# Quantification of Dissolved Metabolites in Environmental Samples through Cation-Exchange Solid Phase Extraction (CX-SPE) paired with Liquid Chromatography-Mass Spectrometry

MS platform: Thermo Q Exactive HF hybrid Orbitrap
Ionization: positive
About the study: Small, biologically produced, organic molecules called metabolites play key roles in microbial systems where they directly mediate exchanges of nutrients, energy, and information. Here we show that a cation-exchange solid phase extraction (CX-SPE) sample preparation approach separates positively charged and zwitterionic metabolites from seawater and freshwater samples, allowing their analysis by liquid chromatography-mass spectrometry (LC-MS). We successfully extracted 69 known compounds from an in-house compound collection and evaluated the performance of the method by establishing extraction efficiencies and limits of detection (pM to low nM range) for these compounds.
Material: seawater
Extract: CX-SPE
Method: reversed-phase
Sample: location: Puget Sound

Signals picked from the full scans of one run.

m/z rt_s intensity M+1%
369.339 386 6.9e4 -
173.102 386 4.4e5 23
157.029 386 1.6e5 -
222.720 386 1.2e5 -
193.615 387 1.8e5 -
194.975 387 1.3e5 -
274.090 387 1.3e5 -
167.999 387 1.0e5 -
226.200 387 7.3e4 -
206.152 387 3.9e5 12
217.089 387 1.8e5 -
178.991 387 7.7e4 -
199.054 387 7.0e4 -
240.069 387 6.8e4 -
111.541 387 2.7e5 -
192.977 387 1.9e5 -
137.988 387 1.3e5 -
113.036 387 1.1e5 -
247.178 387 2.4e5 -
309.149 387 1.2e5 -
183.522 387 1.0e5 -
184.821 387 9.1e4 -
302.139 387 8.3e4 -
222.720 387 6.8e4 -
185.024 388 1.9e5 -
226.087 388 1.0e5 -
194.118 388 1.8e5 -
193.974 388 6.8e4 -
188.564 388 4.6e5 -
305.999 388 1.8e5 -
217.089 388 1.7e5 -
124.041 388 1.6e5 -
195.994 389 1.0e5 -
135.117 389 8.5e4 -
153.128 389 1.3e5 -
171.138 389 1.1e5 -
251.071 390 2.0e5 -
356.186 390 2.2e5 23
254.082 390 1.5e5 -
345.228 390 1.3e5 -
232.097 390 3.3e5 14
151.076 390 1.2e5 -
191.107 390 1.1e5 -
183.989 390 8.2e4 -
215.070 390 6.5e4 -
169.123 391 1.2e5 -
271.097 391 3.4e5 19
207.102 391 7.3e4 -
253.086 391 3.4e5 16
165.091 391 1.1e5 -
216.565 391 8.9e4 -
145.065 392 6.7e4 -
201.037 392 6.9e4 -
254.118 393 9.3e4 -
273.058 393 1.5e5 20
188.564 393 4.1e5 -
211.076 393 1.5e5 -
223.017 394 7.0e4 -
205.007 394 6.8e4 -
305.208 395 1.0e5 -
438.084 395 9.8e4 29
217.089 395 1.4e5 -
219.102 395 7.4e4 -
183.989 395 6.8e4 -
227.107 396 1.8e5 -
345.228 396 1.0e5 -
161.096 396 8.7e4 -
188.564 396 4.2e5 -
152.995 396 2.0e5 -
272.165 396 7.9e4 -
159.081 396 3.4e5 14
183.989 396 7.0e4 -
230.085 397 2.1e5 12
197.154 397 7.6e4 -
196.060 397 9.5e4 -
229.144 398 7.4e4 -
175.076 398 2.0e5 13
193.069 398 1.6e5 -
193.123 398 6.9e4 -
110.521 399 1.0e5 -
193.086 399 7.7e4 -
180.139 399 1.0e5 -
188.564 399 3.9e5 -
271.061 399 1.6e5 17
395.096 399 1.5e5 23
173.165 399 7.5e4 -
183.989 399 7.4e4 -
245.118 399 6.9e4 -
430.133 399 6.7e4 -
253.050 400 2.1e5 22
216.547 400 1.3e5 31
205.086 401 2.9e5 14
253.086 401 1.6e5 -
209.100 401 1.3e5 -
201.131 401 7.9e4 -
176.107 401 2.2e5 -
223.097 401 8.3e4 -
254.082 402 1.0e5 -
188.107 402 2.6e5 14
158.154 403 2.8e5 -
195.533 403 2.3e5 24
280.097 403 1.1e5 -
234.113 403 1.2e5 -
163.112 403 2.0e5 -
183.989 403 7.4e4 -
188.564 404 3.9e5 -
312.102 404 8.4e4 -
271.076 404 2.5e5 15
231.102 404 1.3e5 -
317.081 404 7.7e4 -
273.089 404 1.1e5 -
135.117 404 7.9e4 -
153.128 405 1.9e5 -
171.138 405 1.7e5 -
222.092 405 9.2e4 -
183.989 405 6.7e4 -
216.095 406 1.2e5 -
188.071 406 9.9e4 -
200.107 406 1.5e5 -
192.139 406 6.7e4 -
235.097 407 1.0e5 -
188.564 407 3.9e5 -
151.112 408 1.5e5 -
221.081 408 8.8e4 -
298.148 408 8.6e4 -
253.090 409 9.9e4 -
270.116 409 9.5e4 -
187.127 409 2.9e5 -
194.064 410 4.7e5 10
189.091 410 2.7e5 14
207.102 410 7.3e4 -
394.202 411 9.0e4 -
135.096 411 1.2e5 -
253.144 411 9.2e4 -
195.118 412 1.4e5 -
312.196 412 8.8e4 -
134.090 412 4.2e5 -
135.097 412 1.7e5 17
133.084 413 2.4e5 -
302.186 413 1.2e5 -
301.179 413 1.7e5 -
211.596 413 1.1e5 27
298.157 413 2.7e5 23
230.085 413 1.9e5 -
234.128 413 1.2e5 -
196.060 414 1.5e5 -
209.100 415 2.6e5 15
203.107 415 1.1e5 -
205.123 415 9.8e4 -
163.076 416 3.9e5 11
284.186 416 1.2e5 -
259.133 416 9.8e4 -
261.110 416 3.2e5 13
187.045 416 9.2e4 -
221.163 416 8.2e4 -
207.558 416 6.8e4 -
227.128 416 1.8e5 -
234.113 417 9.3e4 -
272.186 417 8.5e4 -
205.086 417 2.0e5 13
226.180 417 1.1e5 -
138.128 417 9.4e4 -
175.076 418 2.2e5 -
387.088 418 7.7e4 -
266.248 418 6.6e4 -
246.243 420 8.1e4 -
188.107 421 8.6e4 -
188.564 421 4.1e5 -
302.139 421 6.9e4 -
438.084 422 3.5e5 26
163.076 423 3.7e5 10
239.128 423 3.5e5 14
284.186 423 2.3e5 18
231.102 423 1.3e5 -
189.091 423 4.2e5 12
209.100 423 9.6e4 -
188.564 423 3.6e5 -
109.102 423 1.5e5 -
155.107 423 1.5e5 -
298.157 424 2.7e5 32
157.123 424 9.5e4 -
191.107 424 2.5e5 13
241.141 424 8.2e4 -
229.069 425 1.3e5 -
219.102 425 1.8e5 -
414.192 425 7.3e4 -
428.117 426 2.1e5 32
393.080 426 1.2e5 -
490.064 426 1.1e5 32
361.144 426 8.3e4 -
299.092 426 1.0e5 -
195.138 426 8.6e4 -
350.176 426 8.3e4 -
188.564 428 3.9e5 -
188.107 428 2.7e5 13
233.111 428 2.1e5 -
217.089 428 1.2e5 -
201.560 429 7.4e4 -
201.149 430 9.2e4 -
171.048 430 7.6e4 -
217.123 430 7.4e4 -
243.102 430 7.4e4 -
178.123 430 1.5e5 -
278.118 430 8.1e4 -
220.079 431 1.3e5 -
221.118 431 8.4e4 -
203.107 431 4.4e5 14
94.547 431 7.2e4 -
186.092 431 1.1e5 -
188.564 432 4.1e5 -
241.086 432 1.9e5 -
226.144 432 7.3e4 -
188.544 432 7.1e4 -
336.160 432 2.5e5 25
190.123 432 6.8e4 -
153.128 433 2.1e5 -
135.117 433 1.2e5 -
249.091 433 9.3e4 -
233.118 433 8.4e4 -
370.202 433 7.9e4 -
228.106 433 7.0e4 -
227.071 433 3.7e5 17
212.165 433 3.2e5 15
169.076 433 3.1e5 21
189.589 433 2.7e5 18
199.133 433 2.4e5 -
337.144 433 2.3e5 15
230.175 433 2.3e5 13
211.079 433 1.6e5 -
217.089 433 1.4e5 -
296.117 433 1.2e5 -
235.076 433 7.8e4 -
194.552 433 1.4e5 -
174.039 433 6.5e4 -
405.116 434 4.1e5 27
440.154 434 4.0e5 26
502.100 434 7.9e4 -
215.107 434 2.5e5 14
235.097 434 1.8e5 -
461.104 434 1.2e5 -
518.096 435 2.4e5 28
271.079 435 1.1e5 -
260.114 435 1.3e5 -
183.138 435 1.1e5 -
199.566 435 1.1e5 -
364.191 436 2.0e5 -
256.046 436 1.6e5 -
186.557 436 9.3e4 -
277.180 437 9.7e4 -
207.084 437 1.2e5 -
210.092 437 3.5e5 13
217.086 438 7.8e4 -
188.564 438 3.6e5 -
132.532 438 7.0e4 -
197.165 439 1.3e5 -
257.027 439 2.4e5 15
223.064 439 1.8e5 -
239.017 439 1.4e5 -
381.204 439 7.8e4 -
188.564 440 3.7e5 -
312.196 440 1.5e5 32
320.165 440 1.4e5 26
181.041 440 6.6e4 -
227.107 440 1.2e5 -
157.123 440 1.4e5 -
139.112 441 1.8e5 -
177.091 441 1.7e5 -
251.071 442 4.0e5 16
269.081 442 2.8e5 18
215.558 442 2.2e5 22
229.086 442 1.6e5 -
281.081 442 1.1e5 -
165.068 442 9.4e4 -
263.071 442 6.9e4 -
189.091 443 3.0e5 14
245.118 443 9.1e4 -
223.115 443 8.9e4 -
207.102 443 6.8e4 -
102.533 444 4.1e5 -
183.138 444 1.1e5 -
123.117 444 7.1e4 -
94.546 445 1.1e5 -
194.154 445 4.4e5 12
156.984 445 3.8e5 -
219.102 446 2.0e5 -
422.197 447 8.5e4 35
291.160 447 7.6e4 -
110.522 447 4.0e5 -
271.097 447 7.3e4 -
249.113 448 2.4e5 14
223.097 448 2.1e5 -
142.034 448 1.5e5 -
198.175 448 9.4e4 -
353.154 449 2.0e5 19
283.097 449 7.2e4 -
110.519 449 7.0e4 -
188.564 449 4.1e5 -
350.176 449 1.8e5 -
183.079 449 1.0e5 -
214.943 449 8.9e4 -
271.079 449 8.0e4 -
299.128 449 7.1e4 -
271.133 449 6.5e4 -
143.011 450 2.3e5 -
166.065 450 1.1e5 -
233.118 450 8.8e4 -
218.152 450 3.9e5 13
391.332 450 2.9e5 26
259.179 450 2.3e5 -
179.102 450 2.2e5 20
197.167 450 1.3e5 -
143.061 450 1.1e5 -
203.107 450 1.1e5 -
199.615 450 8.6e4 -
225.030 450 1.3e5 -
109.522 450 1.1e5 -
169.009 450 9.1e4 -
295.275 450 7.1e4 -
153.994 450 6.6e4 -
95.044 451 1.5e5 -
116.015 451 1.1e5 -
186.092 451 1.0e5 -
161.096 451 9.6e4 -
171.035 451 2.4e5 -
287.164 451 1.9e5 -
113.036 451 7.1e4 -
173.096 451 1.2e5 -
278.911 451 7.9e4 -
384.181 452 1.8e5 -
261.185 452 6.6e4 -
158.154 452 3.8e5 12
181.048 452 9.2e4 -
331.133 453 3.9e5 22
219.102 453 2.3e5 14
261.149 453 1.1e5 -
123.545 453 7.8e4 -
334.181 453 7.6e4 34
306.149 453 9.3e4 28
190.123 453 8.8e4 -
289.144 453 6.7e4 -
265.123 453 1.4e5 -
235.076 453 8.2e4 -
257.118 454 1.3e5 18
140.015 454 7.4e4 -
439.122 454 1.5e5 32
303.123 454 8.7e4 -
188.564 455 3.3e5 -
177.128 455 1.1e5 -
253.086 455 1.8e5 22
172.170 455 8.6e4 -
246.243 456 4.7e5 -
225.095 456 1.9e5 -
299.092 456 7.7e4 -
188.564 456 3.8e5 -
242.082 456 1.3e5 -
123.551 456 6.7e4 -
125.083 458 7.8e4 -
104.533 458 7.5e4 -
241.086 458 1.6e5 -
141.014 458 7.3e4 -
115.016 459 1.1e5 -
106.029 459 8.2e4 -
288.939 459 6.8e4 -
181.090 459 1.4e5 -
177.091 460 4.5e5 -
271.133 460 9.7e4 -
114.018 460 1.9e5 -
280.134 460 7.4e4 -
211.115 461 1.7e5 -
245.118 461 9.6e4 -
197.154 461 6.6e4 -
168.050 461 2.4e5 -
214.180 461 1.4e5 -
253.041 461 1.1e5 -
180.575 461 3.2e5 -
91.030 461 7.2e4 -
329.040 462 2.5e5 -
213.983 462 1.7e5 -
180.573 462 1.7e5 -
197.046 462 1.5e5 -
214.905 462 1.5e5 -
214.123 462 1.1e5 -
341.017 462 9.9e4 -
159.026 462 9.4e4 -
152.042 462 9.1e4 -
247.133 462 7.5e4 -
209.573 462 4.4e5 -
233.063 462 4.3e5 38
168.050 462 3.1e5 -
175.535 462 1.7e5 -
201.043 462 1.7e5 -
425.097 462 1.3e5 75
278.011 462 8.4e4 -
283.095 462 8.2e4 -
334.090 462 7.3e4 -
552.152 462 4.4e5 -
286.073 462 3.6e5 23
353.127 462 3.5e5 -
263.084 462 3.1e5 -
276.588 462 2.6e5 -
